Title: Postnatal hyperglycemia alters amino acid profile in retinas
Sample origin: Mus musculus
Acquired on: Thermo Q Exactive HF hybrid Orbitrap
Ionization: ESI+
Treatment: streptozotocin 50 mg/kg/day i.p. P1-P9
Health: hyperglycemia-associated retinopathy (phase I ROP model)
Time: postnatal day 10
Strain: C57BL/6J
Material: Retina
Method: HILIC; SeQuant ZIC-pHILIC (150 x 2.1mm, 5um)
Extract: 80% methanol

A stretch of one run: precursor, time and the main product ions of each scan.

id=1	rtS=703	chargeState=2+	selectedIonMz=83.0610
52.459=45
63.390=45
66.666=37
66.750=38
70.636=40
83.061=100
85.478=40

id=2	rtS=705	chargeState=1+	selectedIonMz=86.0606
68.050=6
69.034=100
86.061=42

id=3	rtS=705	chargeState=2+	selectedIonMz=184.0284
56.050=3
60.082=24
71.074=27
86.097=100
98.985=46
104.107=4
125.000=54

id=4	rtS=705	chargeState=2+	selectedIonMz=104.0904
69.034=34
86.061=24
87.045=100

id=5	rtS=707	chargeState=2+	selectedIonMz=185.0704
60.081=10
61.085=14
71.074=6
72.077=19
86.097=3
87.100=100
98.985=47
105.111=4
125.000=37
126.003=23

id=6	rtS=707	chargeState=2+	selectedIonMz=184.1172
56.050=4
60.082=25
71.074=23
86.097=100
98.985=39
104.107=4
125.000=56

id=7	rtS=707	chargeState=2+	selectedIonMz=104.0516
68.050=3
69.034=35
86.061=23
87.045=100

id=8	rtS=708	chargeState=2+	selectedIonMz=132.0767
87.056=3
90.055=100
114.067=3
132.077=63

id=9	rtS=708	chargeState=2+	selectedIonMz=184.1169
56.050=5
60.082=23
71.074=27
86.097=100
98.985=45
104.107=5
125.000=54

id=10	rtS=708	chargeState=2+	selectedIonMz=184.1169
56.050=5
60.082=25
71.074=28
86.097=100
98.985=46
104.107=3
125.000=55

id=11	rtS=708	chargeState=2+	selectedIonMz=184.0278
56.050=4
60.082=25
71.074=28
86.097=100
98.985=46
104.107=5
125.000=56

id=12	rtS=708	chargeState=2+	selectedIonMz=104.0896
69.034=34
86.061=24
87.045=100

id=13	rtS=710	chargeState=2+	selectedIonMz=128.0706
56.549=96
59.062=97
69.811=79
88.966=90
96.022=83
115.407=100

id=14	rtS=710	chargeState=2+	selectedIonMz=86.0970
68.050=5
69.034=100

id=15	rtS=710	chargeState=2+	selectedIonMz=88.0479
51.384=2
59.285=2
68.952=2
70.029=7
70.066=4
71.039=10
88.048=100
90.278=2

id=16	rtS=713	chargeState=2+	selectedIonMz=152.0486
59.049=50
73.040=12
86.072=46
87.080=100
119.069=7
135.022=12
152.049=57

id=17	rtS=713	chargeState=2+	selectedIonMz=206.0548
71.074=7
86.097=21
146.982=100
206.055=52
217.860=8

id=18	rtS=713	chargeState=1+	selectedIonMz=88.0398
70.029=24
70.066=7
71.038=28
88.040=100

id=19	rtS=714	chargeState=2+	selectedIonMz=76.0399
73.542=2
76.040=100
88.357=3

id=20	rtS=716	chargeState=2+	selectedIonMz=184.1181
56.050=3
60.082=24
71.074=25
86.097=100
98.985=43
104.107=4
125.000=55

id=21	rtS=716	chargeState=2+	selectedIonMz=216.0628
55.941=5
59.129=4
60.629=6
62.061=100
90.057=5
98.985=21
173.021=21
187.320=5
198.053=31
216.063=20
218.024=24
226.201=6

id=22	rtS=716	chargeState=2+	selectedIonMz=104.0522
69.034=36
86.061=24
87.045=100

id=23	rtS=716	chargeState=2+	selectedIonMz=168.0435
59.049=6
66.107=1
87.080=1
108.012=7
126.022=42
151.018=10
168.044=100

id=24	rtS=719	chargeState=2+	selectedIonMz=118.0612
55.030=16
72.056=100
73.040=36
76.040=99
101.035=67
118.061=84

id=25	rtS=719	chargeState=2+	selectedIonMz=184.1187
56.050=3
60.081=23
71.074=27
86.097=100
98.985=46
104.107=4
125.000=55

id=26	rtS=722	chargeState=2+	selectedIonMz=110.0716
52.820=3
56.050=19
63.049=89
80.560=3
81.045=7
82.053=5
83.061=68
92.047=8
93.045=50
95.962=4
100.527=4
110.072=100

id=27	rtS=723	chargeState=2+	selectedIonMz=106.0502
60.045=100
88.040=12
106.050=4

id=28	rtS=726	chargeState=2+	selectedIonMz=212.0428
58.066=83
59.050=14
70.066=9
72.081=61
87.056=7
88.076=16
90.056=83
90.092=49
114.067=83
122.996=14
123.011=37
123.980=23
168.069=12
194.033=13
195.017=18
212.045=100
215.490=8

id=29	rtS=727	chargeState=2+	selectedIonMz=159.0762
70.066=100
113.071=48
114.055=12
115.087=7
159.076=20

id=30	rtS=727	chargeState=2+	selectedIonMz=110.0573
56.050=8
63.049=100
81.045=4
83.061=38
92.047=11
93.045=26

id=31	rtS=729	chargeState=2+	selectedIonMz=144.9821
50.063=4
57.609=4
58.285=4
60.048=3
62.930=65
67.190=3
71.926=4
77.918=3
85.737=5
99.056=5
121.966=100
144.982=7

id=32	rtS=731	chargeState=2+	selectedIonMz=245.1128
70.066=100
86.097=3
112.051=25
184.074=12
214.550=4
245.113=37
264.040=7

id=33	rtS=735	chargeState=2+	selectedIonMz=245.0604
70.066=100
86.097=5
95.025=3
112.051=35
184.074=23
214.573=5
264.039=13

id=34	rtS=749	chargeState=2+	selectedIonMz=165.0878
60.057=4
89.068=16
100.056=8
102.071=6
118.079=100
165.088=35

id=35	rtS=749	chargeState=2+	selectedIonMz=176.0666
60.056=4
70.066=85
74.024=5
88.040=9
113.071=32
114.055=5
115.087=13
116.071=6
131.045=4
134.045=7
159.076=100
176.066=26

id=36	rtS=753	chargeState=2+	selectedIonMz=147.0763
56.050=6
64.928=8
69.810=4
84.045=100
101.071=6
123.965=10
130.050=60
147.077=6

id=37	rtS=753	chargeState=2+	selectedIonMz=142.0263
51.596=76
82.328=91
100.528=100
136.212=85
142.027=86

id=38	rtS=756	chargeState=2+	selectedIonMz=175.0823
60.056=100
70.029=12
74.024=5
87.056=41
98.024=5
98.035=3
99.008=9
112.051=7
115.051=6
116.034=13
130.061=4
133.061=7
140.045=3
157.072=8
158.056=32
175.083=59

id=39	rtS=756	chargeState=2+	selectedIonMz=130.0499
56.050=6
84.045=100
85.029=3
130.050=22

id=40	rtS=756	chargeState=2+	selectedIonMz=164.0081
52.886=3
55.143=4
102.055=7
120.966=100
128.330=3
164.009=9

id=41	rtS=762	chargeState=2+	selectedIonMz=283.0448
142.026=100

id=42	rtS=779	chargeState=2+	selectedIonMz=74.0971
56.050=2
56.549=1
69.812=1
74.097=100
77.581=1
94.394=1

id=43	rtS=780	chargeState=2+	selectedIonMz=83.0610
51.297=30
51.477=30
51.591=28
53.328=29
55.150=30
57.324=30
58.820=33
60.915=28
62.900=33
65.740=32
66.475=31
67.515=29
78.616=36
81.464=29
83.061=100
87.077=36
95.672=33
100.092=30

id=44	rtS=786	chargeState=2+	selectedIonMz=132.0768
90.056=100
132.077=71

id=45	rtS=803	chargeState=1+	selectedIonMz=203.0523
54.315=5
78.606=4
80.985=6
100.529=5
203.053=100

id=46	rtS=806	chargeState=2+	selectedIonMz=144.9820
61.864=5
62.930=51
79.816=4
121.966=100
144.982=12
149.719=4

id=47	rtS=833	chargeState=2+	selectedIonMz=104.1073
58.066=5
59.074=2
60.082=39
68.512=1
72.271=1
86.061=2
87.044=4
88.654=1
104.107=100

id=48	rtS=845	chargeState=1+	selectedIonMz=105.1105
58.066=2
59.069=3
60.082=18
61.085=25
105.111=100

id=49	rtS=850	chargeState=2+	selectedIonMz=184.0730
51.026=1
53.847=2
56.050=3
56.432=1
60.081=9
63.043=1
71.070=2
71.073=9
83.557=1
86.097=31
92.670=2
98.984=15
115.404=2
125.000=21
133.842=1
178.209=1
184.073=100
192.844=1

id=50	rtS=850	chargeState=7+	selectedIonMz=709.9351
56.050=3
60.045=5
70.066=12
84.045=9
84.081=26
85.085=2
86.097=4
88.040=1
102.055=3
106.051=4
129.102=12
226.119=2
699.410=1
703.639=1
707.362=1
709.930=100
2408.835=1
3182.570=1

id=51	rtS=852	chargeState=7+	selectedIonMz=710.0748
56.050=4
60.045=4
70.066=14
84.045=8
84.081=28
85.085=1
86.097=3
102.055=2
106.050=5
129.102=12
700.163=2
701.921=1
707.647=2
710.074=100
810.577=2
810.747=2
2408.983=2
3996.078=1

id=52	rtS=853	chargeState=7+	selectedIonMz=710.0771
56.050=3
60.045=4
70.066=11
84.045=6
84.081=23
85.085=1
86.097=3
88.040=1
102.055=2
106.050=4
129.103=10
303.309=2
699.981=2
707.352=1
707.921=2
710.073=100
828.249=1
2603.554=1

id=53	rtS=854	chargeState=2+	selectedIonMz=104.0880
58.066=11
59.074=4
60.081=100

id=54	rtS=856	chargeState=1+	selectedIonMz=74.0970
74.097=100

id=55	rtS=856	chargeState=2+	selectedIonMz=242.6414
58.066=36
67.055=11
84.081=42
88.040=46
116.034=9
134.045=25
153.612=22
176.123=12
185.128=41
197.644=11
233.636=11
234.130=23
240.170=17
242.642=100
306.218=16
334.212=11
351.238=19
369.250=31

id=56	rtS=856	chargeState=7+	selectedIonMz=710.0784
56.050=3
58.927=1
60.045=4
70.066=12
84.045=8
84.081=21
86.097=3
102.056=3
106.050=4
129.102=11
700.176=2
701.781=2
701.918=1
703.780=1
707.367=1
707.786=2
710.075=100
4843.588=1

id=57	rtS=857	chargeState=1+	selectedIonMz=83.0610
51.778=26
65.294=27
74.335=29
83.061=100

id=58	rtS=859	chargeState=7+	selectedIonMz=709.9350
56.050=3
60.045=4
70.066=14
84.045=7
84.081=25
86.097=3
102.055=3
106.050=4
129.102=12
213.087=2
226.118=2
628.290=1
707.363=2
707.501=3
709.930=100
810.600=1
2409.436=2
2823.558=1

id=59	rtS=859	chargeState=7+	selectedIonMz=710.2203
56.050=3
60.045=4
70.066=11
84.045=5
84.081=19
86.097=4
102.055=3
106.050=4
129.102=9
567.094=2
585.940=2
628.320=2
661.546=2
661.758=2
699.927=2
700.244=3
710.217=100
2409.410=3

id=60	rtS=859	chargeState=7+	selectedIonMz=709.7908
56.050=5
60.045=5
70.066=17
84.045=10
84.081=37
86.097=5
102.055=5
106.050=5
129.102=16
218.004=3
218.029=3
628.281=2
699.643=2
703.510=3
707.644=2
709.786=100
810.405=2
2187.204=2

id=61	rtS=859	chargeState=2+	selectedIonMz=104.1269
58.066=11
59.074=4
60.082=100

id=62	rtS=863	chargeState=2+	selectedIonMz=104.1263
58.066=11
59.074=3
60.082=100

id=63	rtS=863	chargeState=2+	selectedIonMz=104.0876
58.066=10
59.074=3
60.081=100

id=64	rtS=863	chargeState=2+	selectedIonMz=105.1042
58.066=8
59.069=11
60.081=69
61.085=100

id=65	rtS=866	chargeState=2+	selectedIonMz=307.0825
56.050=9
76.022=9
76.040=20
84.045=100
85.040=10
130.050=85
177.033=14
179.048=9
231.044=21
235.021=11
242.561=6
243.043=10
257.078=9
267.054=7
275.568=13
298.570=14
307.084=10
355.074=28

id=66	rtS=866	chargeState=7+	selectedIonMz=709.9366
56.050=4
60.045=4
69.811=2
70.066=13
84.045=8
84.081=31
86.097=5
102.055=4
106.050=6
129.102=14
216.572=7
279.254=2
703.488=2
709.930=100
755.707=2
1672.109=2
2409.596=2
2513.161=2

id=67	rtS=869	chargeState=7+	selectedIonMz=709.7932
56.050=3
60.045=6
62.657=2
70.066=14
84.045=9
84.081=28
86.097=3
102.055=4
106.050=4
129.102=11
461.613=2
661.341=2
700.070=2
703.787=2
709.786=100
2409.330=3
2513.158=2
2735.808=2

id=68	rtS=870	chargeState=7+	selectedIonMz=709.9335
56.050=3
56.548=2
60.045=5
70.066=12
84.045=8
84.081=24
86.097=3
102.055=3
106.050=4
110.488=2
129.102=12
143.209=2
218.017=6
615.924=2
703.642=2
707.214=3
709.931=100
1470.727=1

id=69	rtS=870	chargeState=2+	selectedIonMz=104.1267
58.066=12
59.074=5
60.081=100

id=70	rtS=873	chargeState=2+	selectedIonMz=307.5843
56.050=8
76.022=12
76.040=26
84.045=100
85.041=8
85.048=20
130.050=80
131.054=19
177.033=15
231.043=16
235.021=9
276.069=14
299.072=14
303.309=12
307.585=24
309.094=12
355.074=18
356.075=22

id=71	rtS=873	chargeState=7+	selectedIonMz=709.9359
56.050=3
60.045=4
70.066=14
84.045=9
84.081=26
86.097=4
88.039=2
102.055=2
106.050=3
129.102=12
216.275=8
353.417=2
461.606=3
701.499=2
709.930=100
1320.439=2
2446.620=2
3852.698=2

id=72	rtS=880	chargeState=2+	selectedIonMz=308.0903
58.996=26
76.022=69
80.050=3
83.866=3
84.045=50
86.990=4
116.017=11
130.050=24
142.032=4
144.012=5
162.022=48
179.048=100
213.305=32
233.059=29
291.066=5
308.090=47
357.071=5
432.579=4

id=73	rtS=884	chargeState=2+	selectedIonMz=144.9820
55.472=4
57.451=4
58.653=3
62.930=56
82.159=4
88.355=4
100.531=3
121.966=100
133.843=4
144.982=13

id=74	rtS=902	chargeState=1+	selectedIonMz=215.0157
58.081=3
67.006=3
102.884=3
215.016=100
